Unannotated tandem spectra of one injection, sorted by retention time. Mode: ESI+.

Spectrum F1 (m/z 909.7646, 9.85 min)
mz: [909.760, 899.720, 824.722, 824.693, 824.659, 59.065]
intensity: [100, 3, 1, 10, 14, 4]

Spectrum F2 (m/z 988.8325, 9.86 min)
mz: [907.510, 893.507, 88.114, 88.078]
intensity: [100, 40, 62, 25]

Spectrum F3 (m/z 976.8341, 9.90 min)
mz: [976.829, 916.634, 891.697, 823.658, 654.438, 610.444, 300.199, 100.112]
intensity: [100, 1, 1, 1, 1, 1, 1, 8]

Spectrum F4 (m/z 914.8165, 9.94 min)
mz: [914.810, 897.747, 615.515, 603.533, 601.520, 599.503, 339.300, 88.113]
intensity: [100, 5, 3, 29, 8, 2, 1, 13]

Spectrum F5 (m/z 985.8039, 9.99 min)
mz: [985.791, 927.737, 926.671, 925.739, 925.708, 925.680, 925.661, 903.721, 900.711, 900.672, 875.726, 851.713, 547.468, 88.116]
intensity: [11, 34, 10, 14, 15, 12, 16, 32, 100, 7, 8, 7, 6, 8]

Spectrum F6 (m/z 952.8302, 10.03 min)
mz: [952.829, 892.668, 672.492, 574.496, 100.113, 83.087]
intensity: [100, 1, 1, 1, 11, 1]

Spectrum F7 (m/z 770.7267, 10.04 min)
mz: [581.543, 580.531, 553.509, 552.509, 551.501, 525.480, 524.477, 523.478, 497.449, 496.444, 495.439, 469.418, 468.417, 467.406]
intensity: [6, 6, 54, 34, 12, 57, 46, 15, 92, 100, 34, 12, 14, 4]

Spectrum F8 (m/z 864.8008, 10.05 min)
mz: [864.794, 847.735, 605.554, 603.531, 584.478, 583.471, 577.516, 575.503, 551.501, 549.487, 88.113, 88.077]
intensity: [100, 1, 2, 1, 1, 1, 14, 1, 1, 1, 26, 1]

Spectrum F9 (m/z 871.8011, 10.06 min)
mz: [854.731, 836.722, 600.506, 599.504, 598.491, 597.487, 578.519, 576.507, 575.503, 574.491, 573.487, 572.473, 550.490, 549.488]
intensity: [72, 11, 19, 9, 79, 39, 18, 100, 58, 61, 34, 16, 17, 10]

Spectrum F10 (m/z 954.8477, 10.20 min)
mz: [954.847, 600.500, 576.502, 575.500, 574.493, 100.113, 83.086]
intensity: [100, 1, 1, 1, 1, 10, 1]

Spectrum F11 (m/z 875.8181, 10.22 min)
mz: [858.754, 857.750, 604.530, 603.527, 602.515, 601.511, 600.506, 580.528, 579.526, 578.516, 577.509, 576.505, 575.499, 574.493]
intensity: [59, 7, 12, 9, 75, 73, 35, 14, 18, 84, 100, 81, 46, 13]

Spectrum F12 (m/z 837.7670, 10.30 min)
mz: [837.761, 592.530, 578.523, 577.517, 564.513, 563.506, 555.493, 551.497, 550.509, 549.485, 538.518, 538.495, 538.477, 537.477]
intensity: [100, 4, 14, 7, 17, 8, 4, 7, 3, 8, 3, 9, 5, 4]

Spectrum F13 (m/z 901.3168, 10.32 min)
mz: [884.777, 883.769, 627.524, 626.522, 604.538, 603.533, 602.520, 601.518, 600.510, 599.500, 579.526, 578.522, 577.515, 576.505]
intensity: [7, 19, 12, 6, 11, 54, 18, 100, 6, 5, 21, 21, 9, 3]

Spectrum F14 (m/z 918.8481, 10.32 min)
mz: [918.845, 614.896, 613.891, 612.883, 603.532, 88.113]
intensity: [100, 7, 35, 2, 1, 32]

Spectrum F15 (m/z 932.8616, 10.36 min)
mz: [932.861, 628.530, 102.128, 100.112, 60.082]
intensity: [100, 1, 29, 1, 1]

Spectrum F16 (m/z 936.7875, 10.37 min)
mz: [919.772, 918.833, 854.721, 651.531, 649.515, 635.493, 591.532, 591.502, 311.231]
intensity: [13, 19, 68, 11, 43, 27, 100, 5, 11]

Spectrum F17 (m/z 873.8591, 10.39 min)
mz: [857.759, 856.759, 839.740, 603.536, 601.518, 600.529, 600.506, 599.506, 577.519, 576.505, 575.502, 574.495, 551.501, 263.239]
intensity: [40, 14, 11, 24, 100, 13, 24, 16, 91, 39, 98, 19, 20, 10]

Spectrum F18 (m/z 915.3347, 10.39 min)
mz: [915.335, 613.892, 612.888, 611.879, 610.874, 609.864]
intensity: [100, 14, 33, 61, 44, 5]

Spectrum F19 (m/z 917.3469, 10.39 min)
mz: [917.347, 614.894, 613.893, 612.886, 611.879]
intensity: [86, 5, 56, 100, 10]

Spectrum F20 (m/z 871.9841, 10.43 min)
mz: [854.838, 854.744, 784.600, 601.532, 600.508, 600.495, 598.493, 591.533, 578.511, 576.514, 574.489, 572.584, 551.521, 327.279]
intensity: [81, 58, 100, 39, 49, 32, 81, 39, 48, 63, 57, 38, 47, 43]

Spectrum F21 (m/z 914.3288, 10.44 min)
mz: [914.327, 896.765, 895.867, 626.521, 615.628, 613.890, 612.886, 611.877, 610.874, 609.865, 608.859, 592.542, 591.529, 264.268]
intensity: [100, 2, 12, 2, 2, 6, 11, 26, 34, 31, 3, 3, 2, 2]

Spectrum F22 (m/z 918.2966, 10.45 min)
mz: [614.898, 613.893, 612.884]
intensity: [10, 100, 14]

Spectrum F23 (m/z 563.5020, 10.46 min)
mz: [563.494, 88.113, 57.073]
intensity: [100, 17, 2]

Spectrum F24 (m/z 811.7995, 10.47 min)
mz: [811.796, 794.795, 738.707, 672.673, 565.523, 552.512, 538.493, 537.496, 383.187, 185.076, 184.074, 124.998]
intensity: [100, 1, 7, 2, 1, 1, 3, 1, 2, 1, 7, 1]

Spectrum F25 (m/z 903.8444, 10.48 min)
mz: [886.784, 630.551, 629.546, 606.549, 605.542, 604.538, 603.534, 602.521, 601.516, 579.530, 578.523]
intensity: [13, 6, 4, 15, 15, 100, 54, 16, 9, 3, 4]

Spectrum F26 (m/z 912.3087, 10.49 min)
mz: [912.313, 895.757, 894.867, 829.717, 625.504, 613.523, 611.883, 608.857, 608.840, 607.853, 591.568, 591.534, 565.523, 287.233]
intensity: [100, 14, 14, 39, 21, 20, 15, 32, 15, 26, 28, 67, 14, 14]

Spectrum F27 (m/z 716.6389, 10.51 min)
mz: [699.588, 371.358, 370.392, 370.359, 369.352, 243.213, 175.147, 165.165, 161.134, 148.124, 147.118]
intensity: [9, 52, 7, 100, 51, 7, 3, 5, 4, 3, 6]

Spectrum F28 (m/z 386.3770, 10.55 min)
mz: [369.356, 369.334, 369.129, 189.165, 161.139, 131.086]
intensity: [100, 6, 8, 11, 5, 3]

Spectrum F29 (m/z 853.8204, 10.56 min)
mz: [607.561, 580.527, 579.528, 578.521, 577.520, 554.512, 553.511, 552.507, 551.502]
intensity: [6, 91, 100, 51, 15, 32, 57, 36, 13]

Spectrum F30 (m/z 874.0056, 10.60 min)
mz: [856.829, 856.753, 856.717, 603.527, 602.513, 601.503, 600.503, 599.498, 578.514, 576.614, 576.509, 575.507, 574.492, 263.236]
intensity: [11, 17, 11, 8, 16, 9, 61, 18, 10, 12, 100, 43, 32, 13]

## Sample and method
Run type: pooled QC
Method: positive mode
Data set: Metabolomics Workbench ST000671 - GNPS - LCR/HCR rat mitochondrial study
